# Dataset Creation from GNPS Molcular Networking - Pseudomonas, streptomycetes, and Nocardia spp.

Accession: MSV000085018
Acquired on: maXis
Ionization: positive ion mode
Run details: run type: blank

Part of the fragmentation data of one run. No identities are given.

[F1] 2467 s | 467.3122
large (> 25 %): 467.3177 | small (≤ 25 %): 80.9480 / 91.0552 / 121.0612 / 163.0760 / 184.8894 / 191.1798 / 212.0353 / 212.1372 / 215.0393 / 221.1145 / 224.1113 / 257.0999 / 294.9800 / 304.0740 / 304.9095 / 307.8623 / 311.1523 / 318.0900 / 381.2263 / 385.1752 / 406.2856

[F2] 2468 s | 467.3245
large (> 25 %): 467.3189 | small (≤ 25 %): 80.9478 / 85.0983 / 89.0598 / 124.9391 / 128.9614 / 180.9792 / 184.8887 / 209.0795 / 215.0337 / 295.1651 / 306.9048 / 317.0849 / 318.0872 / 325.9361 / 327.1910 / 355.0202 / 367.7762 / 371.2968 / 425.8687 / 464.3076 / 465.2819

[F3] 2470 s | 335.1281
large (> 25 %): 80.9478 / 151.0727 / 184.1728 / 193.0859 / 200.8635 / 205.0838 / 205.1595 / 218.1716 / 223.0940 / 241.0442 / 253.2148 / 271.2438 / 272.1385 / 308.8954 / 315.1579 / 332.3343 / 333.1276 / 333.1530 / 333.1698 / 333.2053 / 333.2431 / 335.1283

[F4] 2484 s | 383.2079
large (> 25 %): 383.2057 | small (≤ 25 %): 68.0629 / 71.0854 / 80.9479 / 96.9208 / 162.0186 / 175.0284 / 184.8918 / 189.0076 / 221.0822 / 223.9897 / 225.0734 / 236.0465 / 259.0470 / 267.1230 / 271.2425 / 281.1365 / 311.2949 / 324.3238 / 324.3388 / 324.3637 / 327.1427

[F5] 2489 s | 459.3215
large (> 25 %): 459.3193 | small (≤ 25 %): 80.9483 / 107.9665 / 113.1178 / 129.0727 / 140.0689 / 143.0163 / 161.0245 / 183.9225 / 195.9505 / 200.8764 / 203.1442 / 207.1030 / 231.0862 / 253.0330 / 263.9447 / 276.9486 / 287.1317 / 291.1594 / 293.1384 / 299.1833 / 457.3513

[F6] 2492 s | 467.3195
large (> 25 %): 467.3167 | small (≤ 25 %): 71.0860 / 82.9450 / 97.1019 / 120.9878 / 121.1029 / 184.8890 / 185.0124 / 190.0957 / 213.0115 / 226.9253 / 243.1357 / 246.0827 / 253.9908 / 265.0826 / 295.0067 / 352.8995 / 354.1552 / 407.2464 / 431.8112 / 439.8434 / 465.2162

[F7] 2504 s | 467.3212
large (> 25 %): 467.3167 | small (≤ 25 %): 69.0688 / 75.0458 / 80.9479 / 81.0703 / 85.1030 / 107.9678 / 121.1054 / 135.1178 / 205.0485 / 220.1461 / 235.9825 / 237.1489 / 246.9749 / 267.1114 / 301.1422 / 373.8307 / 381.1296 / 384.2053 / 385.1794 / 431.2498 / 465.2600

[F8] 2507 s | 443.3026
large (> 25 %): 143.0174 / 443.2979 | small (≤ 25 %): 85.1003 / 100.9693 / 115.0215 / 149.0998 / 208.2146 / 238.0899 / 246.0602 / 262.0573 / 279.1946 / 287.1588 / 301.1441 / 303.1487 / 307.2248 / 309.0255 / 357.1493 / 358.1490 / 382.2752 / 384.9343 / 385.2092 / 439.8432

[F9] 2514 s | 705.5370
large (> 25 %): 563.5048 / 564.5100 | small (≤ 25 %): 81.0700 / 95.0862 / 109.1011 / 123.1167 / 233.2272 / 239.2381 / 251.2380 / 294.2815 / 313.2762 / 325.2748 / 565.5150 / 566.5201

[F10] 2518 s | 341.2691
large (> 25 %): 301.1418 / 341.2677 | small (≤ 25 %): 80.9482 / 81.0722 / 93.0700 / 105.0693 / 107.9679 / 116.0753 / 121.1037 / 166.9848 / 180.0783 / 205.0702 / 205.1588 / 213.0906 / 214.1627 / 253.1902 / 283.2664 / 301.2193 / 303.1468 / 307.2324 / 339.1772 / 339.1896

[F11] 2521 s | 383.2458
large (> 25 %): 89.0603 / 184.8886 / 215.1803 / 301.1411 / 343.2225 / 383.2421 | small (≤ 25 %): 67.0545 / 69.0695 / 71.0846 / 81.0690 / 135.0036 / 200.8608 / 214.9911 / 223.0898 / 241.1184 / 257.0773 / 315.1871 / 324.3279 / 345.0803 / 366.3109 / 381.2258 / 381.2664

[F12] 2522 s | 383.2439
large (> 25 %): 71.0590 / 83.0887 / 85.1005 / 95.0845 / 96.9217 / 107.0834 / 109.1016 / 179.0654 / 184.8922 / 211.0973 / 236.0046 / 247.0906 / 251.1276 / 268.9814 / 313.1747 / 324.3254 / 341.1969 / 343.1301 / 366.2352 / 368.3878 / 381.2266 / 383.2416

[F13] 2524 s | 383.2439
large (> 25 %): 71.0850 / 91.0531 / 107.9674 / 113.0606 / 184.8886 / 200.8648 / 267.1201 / 324.3253 / 381.2812 / 383.2399 | small (≤ 25 %): 74.0602 / 77.0046 / 79.0521 / 97.1035 / 101.0591 / 181.9165 / 185.1159 / 315.1901 / 340.1627 / 343.1348 / 345.2422 / 381.2672

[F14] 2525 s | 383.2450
large (> 25 %): 184.8902 / 381.2106 / 381.2287 / 383.2414 | small (≤ 25 %): 97.1017 / 107.9684 / 109.1022 / 132.0170 / 132.0795 / 133.1013 / 247.0739 / 248.9219 / 255.1220 / 292.1635 / 297.2788 / 303.1570 / 323.2201 / 324.3287 / 327.1400 / 343.2268 / 369.3920 / 381.1880

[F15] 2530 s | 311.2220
large (> 25 %): 80.9482 / 81.0703 / 90.9778 / 107.0490 / 107.9682 / 124.0876 / 133.9715 / 135.0820 / 159.1577 / 171.0367 / 193.1221 / 209.1186 / 218.9030 / 219.1398 / 241.1213 / 242.1266 / 246.2109 / 249.9080 / 253.1430 / 283.0285 / 297.1841 / 298.1957

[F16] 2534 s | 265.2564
large (> 25 %): 183.0360 / 185.0515 / 263.0991 | small (≤ 25 %): 57.0717 / 67.0520 / 74.0683 / 96.0459 / 98.9855 / 116.9725 / 124.0758 / 135.0036 / 148.1107 / 151.1129 / 186.0529 / 189.1304 / 192.9976 / 209.1798 / 214.8802 / 231.0734 / 232.1301 / 263.2397 / 265.2531

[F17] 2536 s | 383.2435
large (> 25 %): 383.2408 | small (≤ 25 %): 80.9478 / 81.0705 / 87.0434 / 91.0550 / 101.0716 / 111.0810 / 113.0613 / 114.0661 / 184.8916 / 191.1440 / 211.0370 / 211.0780 / 228.1506 / 245.0767 / 291.0886 / 297.1859 / 301.1784 / 315.9270 / 324.3261 / 345.2422 / 381.1306

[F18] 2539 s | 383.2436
large (> 25 %): 137.1335 / 324.3258 / 381.2296 / 383.2427 | small (≤ 25 %): 71.0859 / 89.0622 / 95.0485 / 111.0451 / 123.0410 / 181.0852 / 184.8892 / 217.1034 / 227.0870 / 245.2272 / 247.2461 / 256.9999 / 275.0369 / 301.1405 / 315.1908 / 343.1322 / 368.3301 / 381.2595

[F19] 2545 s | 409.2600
large (> 25 %): 409.2578 | small (≤ 25 %): 71.9814 / 80.9488 / 81.0696 / 90.9763 / 95.0841 / 121.1084 / 123.0423 / 141.9665 / 149.0223 / 211.0952 / 213.1626 / 214.0060 / 239.2349 / 250.9427 / 287.1389 / 327.1116 / 352.0804 / 355.2450 / 361.1850 / 371.2303 / 407.2775

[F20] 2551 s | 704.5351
large (> 25 %): 563.5057 / 564.5101 / 565.5147 | small (≤ 25 %): 67.0541 / 81.0701 / 95.0858 / 121.1018 / 233.2276 / 239.2380 / 240.2419 / 251.2381 / 282.2796 / 294.2809 / 313.2740 / 314.2789 / 325.2736 / 326.2808 / 566.5194

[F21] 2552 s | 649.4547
large (> 25 %): 649.4542 | small (≤ 25 %): 177.1138 / 179.0171 / 184.8894 / 207.1065 / 241.1180 / 242.9298 / 245.0755 / 249.1125 / 307.1917 / 309.1693 / 318.2390 / 320.2569 / 365.1039 / 373.1252 / 393.2545 / 395.2651 / 396.2707 / 437.9349 / 459.1916 / 576.2341 / 634.4393

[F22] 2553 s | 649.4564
large (> 25 %): 649.4515 | small (≤ 25 %): 89.0600 / 96.9222 / 208.0930 / 210.1140 / 215.0360 / 226.9546 / 247.0930 / 317.1216 / 317.2109 / 320.2571 / 341.2932 / 347.2214 / 357.1490 / 377.2515 / 393.2452 / 395.2663 / 397.1673 / 472.1925 / 551.5049 / 647.4507 / 647.5184

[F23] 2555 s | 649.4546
large (> 25 %): 395.2657 / 649.4529 | small (≤ 25 %): 80.9494 / 114.0685 / 219.1374 / 251.0951 / 253.1059 / 278.9351 / 294.3163 / 305.1740 / 315.0573 / 341.1224 / 352.2435 / 357.1487 / 359.2118 / 365.1391 / 373.1208 / 395.1477 / 397.2650 / 473.1861 / 551.4973 / 647.5469

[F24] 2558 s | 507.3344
large (> 25 %): 507.3322 | small (≤ 25 %): 191.0300 / 196.1353 / 229.0531 / 229.1459 / 250.2195 / 252.1330 / 259.0126 / 293.0456 / 293.2065 / 295.0061 / 323.1255 / 355.0275 / 357.1474 / 365.1080 / 371.1619 / 371.2152 / 371.7989 / 379.1733 / 407.8207 / 408.8148 / 505.3374

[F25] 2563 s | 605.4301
large (> 25 %): 605.4255 | small (≤ 25 %): 80.9480 / 123.1144 / 184.8892 / 227.1320 / 234.1947 / 240.8563 / 267.1600 / 268.8477 / 283.2708 / 291.0827 / 354.2082 / 355.3212 / 357.1465 / 358.1522 / 358.1833 / 368.2332 / 437.0938 / 467.3138 / 472.3440 / 496.4525 / 550.3171

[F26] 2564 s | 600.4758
large (> 25 %): 89.0602 / 133.0862 / 177.1135 / 227.1278 / 357.1496 | small (≤ 25 %): 71.0839 / 80.9482 / 184.8911 / 239.1027 / 243.1578 / 263.1256 / 287.0433 / 290.2578 / 297.2466 / 301.1406 / 320.2578 / 341.2039 / 343.1318 / 363.1988 / 397.2219 / 415.2342 / 467.3165

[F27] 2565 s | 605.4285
large (> 25 %): 605.4264 | small (≤ 25 %): 80.9478 / 83.0856 / 171.1005 / 184.8888 / 196.0988 / 197.0782 / 210.1857 / 227.1272 / 262.2284 / 283.2665 / 296.1934 / 307.1707 / 343.3278 / 357.1478 / 357.1695 / 398.2238 / 415.2320 / 467.3203 / 528.5244 / 551.3057 / 568.5218

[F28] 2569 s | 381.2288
large (> 25 %): 381.2254 | small (≤ 25 %): 71.0862 / 89.0603 / 96.9218 / 101.0595 / 107.9669 / 116.0528 / 189.0046 / 195.1213 / 209.0764 / 211.0785 / 229.1943 / 243.0809 / 267.1213 / 295.1876 / 323.2464 / 339.2342 / 345.2029 / 365.2342 / 379.2085 / 379.2461 / 379.2818

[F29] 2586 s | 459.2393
large (> 25 %): 259.0579 / 371.1838 / 457.3520 | small (≤ 25 %): 80.9473 / 89.0596 / 158.9674 / 171.0045 / 200.8637 / 232.9785 / 243.0570 / 245.2266 / 259.1671 / 301.1418 / 313.1401 / 313.2754 / 314.1462 / 325.2780 / 357.1501 / 372.1847 / 415.1733 / 416.1790 / 459.2378

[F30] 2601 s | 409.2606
large (> 25 %): 409.2569 | small (≤ 25 %): 69.0710 / 95.0867 / 96.9952 / 104.0417 / 107.9678 / 130.0851 / 131.0867 / 209.0292 / 209.0801 / 215.0860 / 239.0886 / 243.1373 / 246.9513 / 265.1077 / 277.1043 / 337.1287 / 345.9875 / 371.1599 / 407.2255 / 407.2415 / 407.2766

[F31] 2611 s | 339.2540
large (> 25 %): 80.9465 / 81.0700 / 85.1017 / 86.0598 / 111.1171 / 117.0706 / 135.0028 / 157.1303 / 161.0168 / 195.1376 / 199.1522 / 217.1219 / 219.9043 / 231.0576 / 255.2124 / 273.1488 / 293.0867 / 295.2226 / 301.1414 / 337.2373 / 337.2569 / 339.2579

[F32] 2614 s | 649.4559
large (> 25 %): 649.4517 | small (≤ 25 %): 80.9505 / 156.9546 / 176.0673 / 191.0252 / 210.1102 / 211.0466 / 213.1107 / 271.2428 / 308.9170 / 319.2260 / 325.1407 / 325.2008 / 357.1489 / 389.1992 / 395.2663 / 396.2689 / 399.1789 / 484.0741 / 549.4896 / 551.5010 / 647.4536

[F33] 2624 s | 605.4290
large (> 25 %): 605.4264 | small (≤ 25 %): 95.0890 / 101.0712 / 172.1052 / 184.8897 / 207.1427 / 227.1285 / 283.2635 / 293.2066 / 322.2475 / 353.1944 / 357.1502 / 373.1966 / 379.2756 / 413.2624 / 415.0380 / 415.2310 / 421.2560 / 433.2926 / 477.2060 / 603.3571 / 603.4085

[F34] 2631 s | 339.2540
large (> 25 %): 83.0857 / 87.0435 / 89.0596 / 99.0805 / 120.9854 / 127.0384 / 144.9285 / 151.1005 / 155.1448 / 209.0805 / 221.1278 / 223.0968 / 226.1817 / 257.1092 / 279.0358 / 293.1341 / 299.1120 / 301.1411 / 337.1081 / 337.2028 / 337.2361 / 339.2505

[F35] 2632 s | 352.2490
large (> 25 %): 81.0187 / 194.1160 / 210.1112 | small (≤ 25 %): 75.0255 / 80.9472 / 82.0234 / 85.1021 / 93.0698 / 94.0266 / 95.0342 / 107.0703 / 108.0422 / 115.0585 / 123.0649 / 136.0737 / 149.0609 / 150.0891 / 165.1119 / 192.1006 / 195.1204 / 265.1414 / 350.2448

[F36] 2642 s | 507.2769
large (> 25 %): 507.2734 | small (≤ 25 %): 90.9761 / 95.0850 / 107.9670 / 180.1140 / 203.0524 / 223.0960 / 225.1123 / 270.2438 / 311.1865 / 323.2212 / 359.1886 / 371.1636 / 373.2052 / 395.1841 / 407.2090 / 407.8202 / 449.1964 / 481.8177 / 505.2770 / 505.3168 / 505.3356

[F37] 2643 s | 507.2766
large (> 25 %): 507.2743 | small (≤ 25 %): 90.9776 / 95.0868 / 195.1027 / 197.0771 / 205.0856 / 207.1006 / 210.1106 / 213.1098 / 232.0939 / 233.1185 / 247.1705 / 293.2092 / 311.1293 / 339.2414 / 359.1843 / 371.1637 / 387.8141 / 395.1347 / 407.8179 / 425.8261 / 505.3175

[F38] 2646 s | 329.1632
large (> 25 %): 326.3796 / 327.2523 / 327.3834 | small (≤ 25 %): 90.9771 / 95.0868 / 109.1017 / 186.2218 / 187.1130 / 195.0996 / 227.1450 / 229.1042 / 237.2211 / 245.8823 / 253.2224 / 263.8926 / 269.1927 / 286.2795 / 290.8908 / 308.9019 / 327.1436 / 327.1797 / 327.2144

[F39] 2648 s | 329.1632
large (> 25 %): 187.1123 / 326.3795 / 327.3826 | small (≤ 25 %): 71.0854 / 78.9853 / 91.0544 / 93.0699 / 129.0185 / 186.2230 / 197.0783 / 213.1286 / 225.1274 / 227.1451 / 229.1062 / 240.2659 / 268.8501 / 289.1543 / 308.9001 / 326.9148 / 327.2154 / 327.2286 / 327.2492

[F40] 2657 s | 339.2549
large (> 25 %): 67.0542 / 69.0696 / 71.0854 / 81.0697 / 82.9457 / 93.0723 / 95.0868 / 96.0895 / 97.1017 / 121.1013 / 123.0796 / 203.0516 / 211.0923 / 298.2784 / 299.1610 / 301.1439 / 308.8998 / 337.2348 / 339.2543 | small (≤ 25 %): 97.0647 / 194.1517 / 337.2101

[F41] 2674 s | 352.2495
large (> 25 %): 81.0188 / 194.1157 | small (≤ 25 %): 80.9481 / 94.0267 / 95.0341 / 108.0423 / 150.0896 / 165.1125 / 195.1195 / 210.1107

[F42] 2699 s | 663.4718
large (> 25 %): 663.4702 | small (≤ 25 %): 194.1160 / 195.0043 / 205.1099 / 209.0796 / 233.1731 / 284.8168 / 295.1197 / 297.2425 / 305.1190 / 309.1699 / 326.8069 / 327.1058 / 335.2194 / 337.1039 / 337.1634 / 357.1488 / 377.2455 / 435.2392 / 436.3087 / 437.2045 / 467.3775

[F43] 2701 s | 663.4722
large (> 25 %): 663.4683 | small (≤ 25 %): 73.0287 / 89.0597 / 115.0757 / 115.0874 / 133.0856 / 194.1156 / 195.0034 / 223.0950 / 283.2640 / 311.2983 / 320.8640 / 333.2944 / 339.1595 / 351.3011 / 355.1492 / 357.1455 / 358.1429 / 371.1632 / 383.1438 / 412.2554 / 489.3592

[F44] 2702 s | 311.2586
large (> 25 %): 90.9771 / 311.2542 | small (≤ 25 %): 89.0606 / 91.0546 / 97.1018 / 101.0611 / 106.9533 / 107.9670 / 125.0947 / 195.1372 / 197.0326 / 209.1194 / 218.9064 / 225.1123 / 235.8790 / 245.9064 / 251.0914 / 257.1005 / 269.2691 / 291.2064 / 308.2943 / 309.1667

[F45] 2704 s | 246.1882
large (> 25 %): 246.1865 | small (≤ 25 %): 71.0840 / 89.0794 / 90.9762 / 95.0856 / 98.0607 / 107.9696 / 109.1026 / 111.0441 / 115.0759 / 120.0820 / 125.0952 / 132.9527 / 151.0737 / 164.1177 / 186.1120 / 193.1406 / 209.1556 / 227.0863 / 230.1547 / 231.1615 / 244.2101

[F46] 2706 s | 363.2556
large (> 25 %): 90.9768 / 203.0533 / 275.0780 / 343.0316 | small (≤ 25 %): 82.9455 / 133.0860 / 184.8899 / 185.8885 / 191.0679 / 226.9537 / 230.0410 / 231.9707 / 251.0497 / 275.0535 / 321.1826 / 325.2113 / 344.0363 / 353.0274 / 360.2026 / 361.1593 / 361.2697 / 361.3676

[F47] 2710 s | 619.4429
large (> 25 %): 619.4431 | small (≤ 25 %): 185.1147 / 197.0795 / 200.9538 / 209.0828 / 211.0943 / 211.1318 / 227.1273 / 282.2159 / 291.1961 / 295.1156 / 295.1580 / 304.2317 / 305.2122 / 339.1583 / 339.1821 / 341.2635 / 365.1024 / 367.2085 / 375.1852 / 569.0843 / 617.4368

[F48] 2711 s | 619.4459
large (> 25 %): 619.4418 | small (≤ 25 %): 217.1197 / 226.9533 / 291.1410 / 293.2102 / 295.1141 / 299.1125 / 305.2040 / 307.1516 / 307.1874 / 311.1257 / 341.0962 / 341.2667 / 350.2300 / 358.9815 / 371.1695 / 413.2691 / 427.3015 / 437.2154 / 453.2889 / 487.2292 / 617.4221

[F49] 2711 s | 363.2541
large (> 25 %): 343.0323 / 363.2509 | small (≤ 25 %): 71.0863 / 80.9479 / 88.0223 / 90.9765 / 116.0542 / 129.0550 / 158.9652 / 185.0428 / 226.9531 / 230.0429 / 257.0673 / 271.1537 / 273.0575 / 275.0781 / 303.1592 / 325.2191 / 344.0387 / 353.0274 / 361.1913 / 361.2276

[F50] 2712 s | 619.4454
large (> 25 %): 619.4431 | small (≤ 25 %): 73.0290 / 101.0715 / 191.0304 / 205.0461 / 211.1312 / 227.1293 / 247.2074 / 309.1329 / 316.1918 / 337.2348 / 339.1603 / 351.2164 / 396.0020 / 415.2358 / 425.2149 / 491.4070 / 493.3029 / 499.3573 / 531.2552 / 606.6302 / 617.4641

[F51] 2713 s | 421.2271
large (> 25 %): 341.2671 / 365.1959 | small (≤ 25 %): 211.0940 / 281.1375 / 342.2718 / 419.2790

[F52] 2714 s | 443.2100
large (> 25 %): 443.2070 | small (≤ 25 %): 69.0701 / 81.0695 / 85.1021 / 90.9773 / 100.0756 / 107.9672 / 129.0542 / 142.9400 / 184.8911 / 189.0154 / 257.2470 / 301.1428 / 309.1733 / 331.1161 / 333.1977 / 357.1517 / 358.1552 / 373.2406 / 377.2495 / 441.3197 / 441.3553

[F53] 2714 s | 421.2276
large (> 25 %): 341.2674 | small (≤ 25 %): 281.1371 / 342.2704 / 365.1953 / 419.3156 / 421.2325

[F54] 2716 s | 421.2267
large (> 25 %): 341.2672 | small (≤ 25 %): 281.1375 / 342.2704 / 365.1945 / 419.2768 / 419.3115 / 421.2307

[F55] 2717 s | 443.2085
large (> 25 %): 443.2077 | small (≤ 25 %): 85.1017 / 89.0586 / 90.9771 / 101.0720 / 133.0860 / 142.9390 / 184.8917 / 217.1237 / 231.2128 / 241.0450 / 301.1418 / 307.2249 / 317.1363 / 339.2533 / 357.1514 / 363.2517 / 387.2497 / 441.2606 / 441.2799 / 441.2953 / 441.3292

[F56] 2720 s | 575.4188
large (> 25 %): 575.4155 | small (≤ 25 %): 69.0695 / 81.0698 / 82.9452 / 83.0862 / 133.0875 / 158.9658 / 209.0818 / 213.1136 / 217.0807 / 227.1272 / 239.2384 / 247.2057 / 263.1297 / 276.8997 / 295.1933 / 299.2563 / 339.1686 / 357.1580 / 427.3066 / 443.2046 / 487.2265

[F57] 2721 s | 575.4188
large (> 25 %): 575.4150 | small (≤ 25 %): 67.0541 / 83.0851 / 89.0597 / 95.0506 / 107.9673 / 133.0869 / 158.9657 / 213.1121 / 217.0820 / 227.1285 / 247.0257 / 299.2597 / 301.1371 / 305.2101 / 355.1598 / 405.2252 / 423.2710 / 443.2049 / 573.3427 / 573.3918 / 573.4295

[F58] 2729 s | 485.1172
large (> 25 %): 89.0606 / 485.1156 | small (≤ 25 %): 80.9489 / 81.0703 / 83.0513 / 83.0848 / 90.9782 / 111.0446 / 113.1331 / 194.1151 / 225.0437 / 227.0407 / 300.0651 / 301.0607 / 423.2349 / 426.8294 / 447.2923 / 447.3458 / 448.3500 / 483.2570 / 483.2749 / 483.3034

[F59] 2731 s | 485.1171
large (> 25 %): 485.1147 | small (≤ 25 %): 83.0855 / 133.0852 / 194.1185 / 203.1798 / 205.0981 / 209.0317 / 224.0620 / 225.0441 / 227.0416 / 227.2003 / 256.8662 / 287.0132 / 299.0653 / 299.0767 / 300.0634 / 301.0580 / 303.0605 / 315.0731 / 358.0721 / 447.3475 / 483.3359

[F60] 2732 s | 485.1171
large (> 25 %): 485.1151 | small (≤ 25 %): 97.1010 / 101.0723 / 194.1161 / 223.0660 / 224.0638 / 225.0423 / 225.0620 / 227.0397 / 227.0534 / 245.2263 / 281.0571 / 283.0491 / 287.0083 / 299.0621 / 300.0665 / 301.0604 / 302.0578 / 321.2070 / 327.1602 / 358.0707 / 483.3330
